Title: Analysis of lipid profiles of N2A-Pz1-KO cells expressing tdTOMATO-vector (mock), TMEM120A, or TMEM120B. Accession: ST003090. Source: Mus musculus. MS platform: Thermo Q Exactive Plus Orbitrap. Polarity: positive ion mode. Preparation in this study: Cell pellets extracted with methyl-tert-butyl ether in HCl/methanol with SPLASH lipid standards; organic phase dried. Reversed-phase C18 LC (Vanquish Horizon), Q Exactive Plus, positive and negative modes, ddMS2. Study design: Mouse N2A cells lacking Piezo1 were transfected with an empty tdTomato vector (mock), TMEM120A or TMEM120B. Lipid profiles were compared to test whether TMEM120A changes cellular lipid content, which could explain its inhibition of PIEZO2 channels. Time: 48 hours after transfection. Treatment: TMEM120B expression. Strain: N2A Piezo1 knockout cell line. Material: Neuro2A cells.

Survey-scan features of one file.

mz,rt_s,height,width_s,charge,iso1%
770.5685,847,6.7e6,13,1,49
849.6754,847,1.7e6,12,1,28
778.5731,847,1.4e6,11,1,43
730.5734,848,5.2e6,15,-,-
755.5766,848,2.5e6,13,1,27
839.6338,848,1.3e6,14,-,-
799.6056,848,7.0e5,8,-,-
760.6199,848,4.5e6,13,-,-
811.6668,848,3.5e6,13,1,52
566.5498,848,1.7e6,11,1,38
523.4713,848,8.7e5,11,-,-
709.5137,848,8.1e5,14,-,-
732.5784,849,6.8e5,9,-,-
960.2868,850,4.0e6,11,1,38
977.3136,850,2.4e6,12,-,-
708.5103,850,2.0e6,14,-,-
754.5731,850,5.3e6,12,-,-
558.5083,850,4.4e6,12,1,37
731.5768,850,2.5e6,14,-,-
761.6233,850,2.4e6,12,-,-
773.6509,850,7.5e5,13,1,56
797.5867,851,1.7e6,13,-,-
814.6300,851,4.8e7,13,1,53
746.5690,851,2.5e7,13,1,44
978.3171,852,8.6e5,11,1,23
796.5835,853,3.1e6,13,-,-
776.6158,853,7.2e5,12,-,-
786.6355,854,1.0e6,13,1,48
584.5239,855,7.2e6,11,1,36
802.6301,855,3.5e6,13,1,55
798.6357,855,3.1e6,14,1,55
780.5891,855,1.4e6,13,1,55
799.6665,855,1.2e6,12,1,59
748.6200,855,4.4e7,12,1,46
772.5846,855,5.3e6,14,1,49
874.6514,855,2.0e6,19,-,-
592.5652,855,7.2e5,10,-,-
840.6461,856,3.0e6,13,1,61
758.2206,856,7.3e5,11,1,71
875.6548,857,1.1e6,19,1,31
828.6457,859,1.1e6,13,1,49
706.5741,859,9.6e5,11,1,48
634.5395,859,8.1e5,11,1,44
774.6357,859,8.9e7,13,1,49
610.5394,859,4.8e6,12,1,42
756.5895,859,2.5e6,13,1,45
789.6730,860,1.2e6,12,1,21
565.5658,860,7.3e5,12,1,47
787.6671,861,8.4e6,13,-,-
606.5870,862,1.6e6,11,-,-
824.6506,862,7.4e5,15,1,61
732.5890,862,1.3e7,13,1,46
784.6645,862,9.5e5,11,1,59
788.6696,863,4.3e6,13,-,-
790.6299,863,3.9e6,11,1,55
782.6046,863,8.9e5,12,1,55
605.5835,864,4.4e6,11,-,-
762.6365,864,7.5e5,15,1,58
813.6829,865,1.7e7,15,1,54
660.5551,865,2.1e6,12,-,-
850.6879,865,1.1e6,12,-,-
798.5999,865,1.0e6,12,-,-
816.6458,865,3.0e7,13,1,51
800.6512,865,8.8e6,15,1,50
810.6804,865,9.0e5,12,1,48
661.5585,866,9.7e5,12,-,-
595.5846,867,8.2e5,11,1,25
819.6553,867,8.8e5,13,-,-
646.5971,868,2.2e6,12,1,42
774.6009,868,2.1e6,12,-,-
509.4922,868,8.3e5,12,-,-
758.6050,869,2.8e6,12,1,53
636.5552,869,2.1e6,14,1,42
594.5812,869,1.9e6,12,-,-
835.6645,869,7.0e5,15,-,-
551.5028,869,2.1e6,11,1,42
788.6512,870,1.6e6,12,-,-
586.5397,871,1.3e7,10,1,40
842.6616,871,1.2e7,13,1,52
527.5028,871,2.3e6,11,1,34
801.6830,871,1.9e6,13,1,49
775.6034,871,1.1e6,12,-,-
591.4951,871,9.5e5,10,1,32
544.5294,872,1.6e6,11,-,-
789.6548,872,8.4e5,12,-,-
800.6158,872,1.3e6,13,1,57
640.5870,872,8.9e5,7,-,-
826.6674,872,8.3e5,12,1,43
621.6000,872,8.2e5,12,-,-
617.5105,873,1.7e6,10,1,43
313.2731,873,1.7e6,13,-,-
672.6126,873,1.1e6,12,-,-
577.5185,874,2.1e6,11,1,41
646.6122,874,2.1e6,11,1,48
620.5966,874,1.7e6,11,-,-
612.5553,874,2.4e7,11,1,42
868.6776,874,1.5e6,14,1,56
553.5183,874,1.1e6,13,1,36
339.2888,875,1.2e6,13,1,29
830.6618,875,7.5e5,12,1,53
777.6551,876,4.4e6,13,1,26
570.5450,876,1.6e6,12,-,-
667.5260,877,7.4e5,11,1,52
643.5261,878,1.0e6,12,1,46
638.5708,878,1.6e7,12,1,45
662.5707,878,9.7e6,11,1,49
571.5484,878,6.9e5,11,1,18
802.6671,879,1.5e7,14,1,51
603.5331,879,8.6e5,26,-,-
760.6202,879,5.1e6,12,1,49
815.6985,880,1.5e7,13,1,52
812.6961,880,2.2e6,11,1,45
596.5605,880,7.9e5,12,-,-
508.5445,880,1.1e6,10,1,41
828.6825,882,1.9e6,13,1,56
819.6656,882,1.4e6,12,1,29
638.6911,882,9.0e5,12,1,44
626.5709,882,8.5e5,11,-,-
537.5711,882,3.3e6,11,1,39
786.6360,882,9.8e5,13,-,-
624.6755,882,8.6e5,11,1,48
688.5864,883,9.3e5,12,-,-
622.6123,884,4.0e6,11,1,43
818.6624,884,2.7e6,13,-,-
548.5031,885,1.3e7,11,1,36
674.6281,885,2.9e6,11,1,42
576.5342,885,1.1e6,11,1,40
844.6773,885,1.3e7,14,1,52
475.4139,886,7.8e5,12,-,-
679.5835,886,8.9e5,16,-,-
652.5863,886,6.9e5,13,-,-
870.6930,887,7.2e6,15,1,61
614.5709,888,1.1e7,10,1,40
648.6278,888,8.8e6,11,1,48
537.5236,888,3.0e6,11,1,42
802.6319,888,1.3e6,13,1,54
580.5373,888,7.2e5,10,-,-
555.5340,888,7.1e6,12,1,40
664.5865,888,6.0e6,12,1,47
600.5920,889,7.3e5,10,-,-
579.5340,890,1.5e6,11,-,-
630.6172,890,1.2e6,11,-,-
700.6439,890,7.2e5,11,1,50
640.5865,891,1.8e7,10,1,44
572.5605,891,6.5e6,10,1,41
605.5497,891,1.4e6,11,1,45
645.5419,891,1.0e6,9,1,40
529.4610,891,1.0e6,12,-,-
852.6464,891,1.0e6,13,1,55
341.3045,891,1.0e6,12,1,23
668.6185,891,7.5e5,7,1,47
563.5390,892,1.3e6,10,1,37
690.6021,892,8.5e5,11,-,-
896.7094,892,7.6e5,17,-,-
581.5496,892,3.7e6,11,1,41
642.5922,892,1.7e6,10,1,13
598.5761,893,7.0e6,10,1,41
997.6246,893,2.4e6,10,1,50
636.6282,893,8.8e5,11,1,52
788.6517,894,1.3e6,12,1,50
666.6021,895,6.8e6,12,1,48
536.5759,895,2.2e6,11,1,37
804.6831,895,3.4e6,15,1,56
831.7017,895,2.4e6,15,-,-
624.5917,896,1.8e6,12,1,45
830.6983,897,4.5e6,15,-,-
565.6022,897,1.6e7,11,1,42
830.6633,899,1.1e6,13,-,-
856.7140,899,7.4e5,12,1,60
666.7222,899,5.1e6,13,1,50
652.7066,899,4.0e6,11,1,47
894.6923,899,7.0e5,27,1,58
846.6933,900,4.2e6,15,1,51
632.6328,900,1.3e6,10,1,47
650.6435,900,8.7e6,11,1,47
560.5759,901,8.7e5,11,1,42
630.6023,901,2.4e6,11,1,41
872.7086,902,1.4e7,14,-,-
874.7192,902,2.3e6,26,-,-
873.7121,903,7.6e6,15,-,-
898.7244,903,3.0e6,16,1,58
593.9414,903,9.2e5,469,1,31
607.5654,903,7.0e5,19,-,-
583.5652,904,7.0e6,11,1,42
642.6024,904,3.6e6,11,1,44
604.5287,904,1.3e6,10,1,42
656.6177,904,1.0e6,11,1,46
648.6070,904,6.9e5,11,1,48
565.5550,905,2.9e6,11,1,38
668.6178,906,3.6e6,11,1,48
600.5918,907,7.0e6,10,1,41
609.5808,908,2.1e6,11,1,51
591.5702,908,6.9e5,11,1,43
626.6074,908,4.4e6,11,1,43
694.6333,908,1.3e6,11,1,51
579.6180,910,1.7e6,11,1,39
680.7380,910,8.6e5,11,1,48
858.7300,911,1.0e6,15,1,58
832.7147,913,1.4e6,16,1,55
652.6229,913,7.5e5,11,1,45
668.5815,913,7.2e5,11,1,48
647.4578,914,3.9e6,11,1,49
754.6485,916,1.6e6,11,1,59
658.6334,917,3.8e6,10,1,46
926.7559,917,1.2e6,17,-,-
875.7283,917,9.9e5,16,1,34
900.7401,917,4.3e6,16,1,58
369.3510,917,2.1e6,16,-,-
670.6334,919,2.0e6,10,1,46
927.7593,919,7.6e5,16,-,-
696.6489,919,2.7e6,11,1,46
611.5966,919,2.2e6,11,1,43
565.9101,920,9.3e5,457,-,-
637.6122,921,8.3e5,11,1,48
593.5860,921,8.0e5,11,1,42
628.6231,922,2.6e6,11,1,46
722.6646,923,9.9e5,11,1,49
654.6386,924,1.9e6,11,1,45
852.7276,929,7.9e5,11,1,55
928.7715,931,1.6e6,18,-,-
698.6647,933,2.8e6,10,1,49
686.6648,933,1.6e6,10,1,46
929.7750,933,9.5e5,17,1,31
724.6803,935,2.1e6,10,1,53
639.6278,935,9.6e5,11,1,44
954.7872,935,8.6e5,18,1,60
656.6543,937,1.2e6,11,1,47
682.6699,938,8.3e5,11,1,47
598.5761,938,8.7e5,10,1,40
840.6850,940,9.6e5,10,1,62
812.6541,940,1.1e7,10,1,61
795.6276,940,1.3e6,10,1,58
817.6090,940,1.2e6,10,1,61
690.5809,940,9.6e5,10,1,53
882.7324,941,7.4e5,11,1,67
956.8028,947,1.0e6,19,-,-
877.7819,949,1.1e6,12,1,58
740.6752,949,1.1e6,11,1,50
766.6908,950,1.4e6,11,1,53
726.6961,950,1.2e6,11,-,-
982.8184,950,1.1e6,19,-,-
752.7116,950,8.5e5,10,-,-
539.5393,955,1.1e6,10,-,-
556.5658,956,8.0e6,10,1,40
792.7064,956,9.6e5,11,1,57
561.5209,956,9.0e5,10,-,-
582.5812,958,4.0e6,10,1,39
608.5968,961,7.2e5,10,1,44
768.7064,965,3.2e6,10,1,52
881.7198,965,1.1e6,10,-,-
880.7165,967,1.6e6,11,-,-
1010.8497,967,8.2e5,21,-,-
898.7693,967,7.3e5,13,1,56
688.5864,967,7.1e5,13,1,50
794.7220,969,4.7e6,11,1,54
694.6122,970,1.5e6,10,1,50
820.7376,972,3.4e6,11,1,57
924.8210,976,7.2e5,13,1,62
584.5969,977,1.3e7,9,1,41
846.7530,977,1.3e6,13,1,61
808.7377,977,9.1e5,11,1,56
567.5703,977,1.5e6,9,1,41
589.5519,977,1.4e6,9,1,41
610.6122,979,2.5e6,10,1,42
796.7375,983,5.7e6,10,-,-
829.7968,985,2.4e7,11,1,56
797.7409,985,3.0e6,11,1,30
834.7519,985,2.4e6,12,1,55
828.7908,985,1.6e6,11,-,-
899.8747,985,1.2e6,11,1,64
914.8938,985,7.6e5,10,-,-
857.8276,985,1.4e6,11,-,-
913.8904,986,1.2e6,11,-,-
832.8062,987,8.0e5,10,-,-
822.7534,987,1.0e7,11,1,57
858.8310,987,8.7e5,11,-,-
827.7086,988,7.3e5,12,1,62
723.6612,989,5.7e6,14,1,51
716.6175,990,2.2e6,15,1,52
848.7683,991,8.6e6,12,1,57
884.7896,992,8.1e5,14,-,-
874.7841,994,3.3e6,13,1,59
754.7270,994,1.9e6,11,1,52
836.7691,998,1.0e6,11,1,64
780.7428,998,2.0e6,11,1,54
612.6280,1000,5.6e6,9,1,43
862.7843,1000,8.3e5,12,1,57
900.7998,1001,1.0e6,17,1,64
806.7585,1001,8.9e5,11,1,59
688.6015,1003,8.5e5,10,1,48
824.7689,1004,7.1e6,11,1,57
850.7843,1007,1.4e7,11,1,60
855.7394,1007,1.3e6,11,1,56
920.8622,1007,7.5e5,10,1,63
882.7581,1010,7.1e5,12,1,33
876.7997,1010,1.3e7,12,1,62
881.7549,1011,1.1e6,12,-,-
904.8245,1012,1.2e6,15,1,43
664.6015,1012,9.9e5,10,1,50
714.6170,1014,1.7e6,10,1,55
902.8152,1015,5.0e6,13,1,63
782.7583,1016,6.3e6,11,1,53
787.7135,1016,7.4e5,11,1,57
864.8000,1017,8.0e5,12,1,59
509.4921,1017,7.5e5,11,1,38
537.5234,1017,7.0e5,12,1,43
808.7739,1019,9.2e6,11,1,57
813.7290,1019,1.0e6,11,1,60
690.6170,1021,8.8e6,11,1,53
695.5722,1022,9.8e5,10,-,-
834.7894,1022,4.1e6,12,1,61
692.6234,1022,1.2e6,10,1,17
369.3509,1023,2.0e7,18,1,30
928.8309,1023,7.8e5,17,-,-
640.6015,1024,2.8e6,10,1,48
645.5568,1024,9.2e5,11,1,48
852.7998,1027,5.9e6,11,1,58
860.8050,1029,8.9e5,16,1,65
878.8154,1030,1.1e7,11,1,63
666.6171,1030,7.7e6,11,1,51
883.7707,1030,1.0e6,11,1,59
671.5723,1030,9.3e5,11,1,50
904.8310,1032,8.2e6,12,1,65
909.7862,1033,8.1e5,11,1,66
906.8380,1034,1.8e6,12,-,-
692.6330,1036,1.2e6,11,1,53
930.8465,1037,2.2e6,15,1,67
654.6172,1037,7.4e5,10,1,50
880.8672,1039,9.5e5,12,1,56
894.8831,1039,8.3e5,13,1,63
793.7631,1039,7.2e5,11,1,62
810.7896,1040,1.0e7,11,1,57
815.7447,1040,1.2e6,10,1,64
537.5233,1041,1.6e6,12,1,39
838.8114,1042,2.9e6,11,-,-
841.7600,1043,1.7e6,11,-,-
836.8050,1043,1.6e7,11,1,60
906.8826,1044,1.1e6,12,1,64
563.5388,1044,1.1e6,11,1,37
842.7633,1044,1.0e6,11,-,-
864.8280,1045,1.6e6,13,-,-
920.8986,1045,1.0e6,13,1,65
867.7756,1045,8.5e5,13,-,-
862.8205,1047,8.5e6,13,1,60
642.6172,1047,8.0e5,10,-,-
462.3417,1048,8.4e5,221,1,35
680.6315,1050,2.9e6,18,1,53
369.3511,1051,1.2e8,12,1,29
675.6764,1051,2.7e7,12,1,49
703.7076,1051,1.1e6,17,1,58
448.3262,1051,9.3e5,374,-,-
860.8887,1051,7.0e5,12,1,66
880.8310,1051,3.1e6,11,-,-
674.6703,1051,1.8e6,11,-,-
668.6329,1052,1.1e7,12,1,50
888.8361,1052,1.5e6,16,1,62
881.8343,1053,2.0e6,11,-,-
906.8466,1054,5.5e6,12,-,-
908.8529,1054,1.0e6,12,-,-
907.8500,1056,3.1e6,12,-,-
673.5881,1056,1.3e6,16,-,-
850.8205,1056,7.7e5,12,1,65
932.8623,1057,3.4e6,12,1,64
958.8779,1062,9.8e5,14,1,68
838.8209,1066,1.0e7,11,1,60
843.7760,1066,1.3e6,12,1,58
922.9145,1066,7.4e5,10,1,62
821.7945,1066,7.1e5,10,1,57
908.8986,1067,8.1e5,10,1,64
565.5546,1068,1.3e6,12,1,43
864.8365,1070,1.3e7,12,1,62
869.7914,1070,1.7e6,13,1,60
934.9142,1070,7.9e5,13,1,70
948.9300,1070,7.2e5,12,1,71
890.8520,1074,5.8e6,13,1,64
895.8072,1075,8.2e5,13,1,66
916.8678,1078,1.0e6,16,1,64
908.8628,1079,1.6e6,11,1,67
675.6040,1081,7.0e5,12,1,51
696.6642,1082,9.4e5,11,1,53
934.8784,1083,2.6e6,12,1,67
960.8939,1085,1.9e6,13,1,68
866.8524,1095,5.4e6,11,1,62
871.8075,1095,1.0e6,12,1,64
897.8229,1099,1.2e6,13,1,62
892.8680,1099,6.9e6,13,1,65
918.8835,1101,3.2e6,13,1,66
936.8943,1111,1.2e6,12,1,70
962.9098,1113,2.1e6,12,1,68
988.9254,1116,1.3e6,13,1,71
894.8838,1128,2.6e6,11,1,62
920.8994,1130,3.6e6,13,1,66
925.8544,1130,8.0e5,14,1,66
946.9148,1134,1.6e6,14,1,68
990.9414,1146,1.2e6,13,1,68
369.3511,1153,1.2e6,13,-,-
922.9154,1164,1.3e6,12,1,67
948.9308,1166,1.7e6,14,1,72
974.9464,1169,7.3e5,15,1,68
369.3512,1196,8.6e5,13,1,30
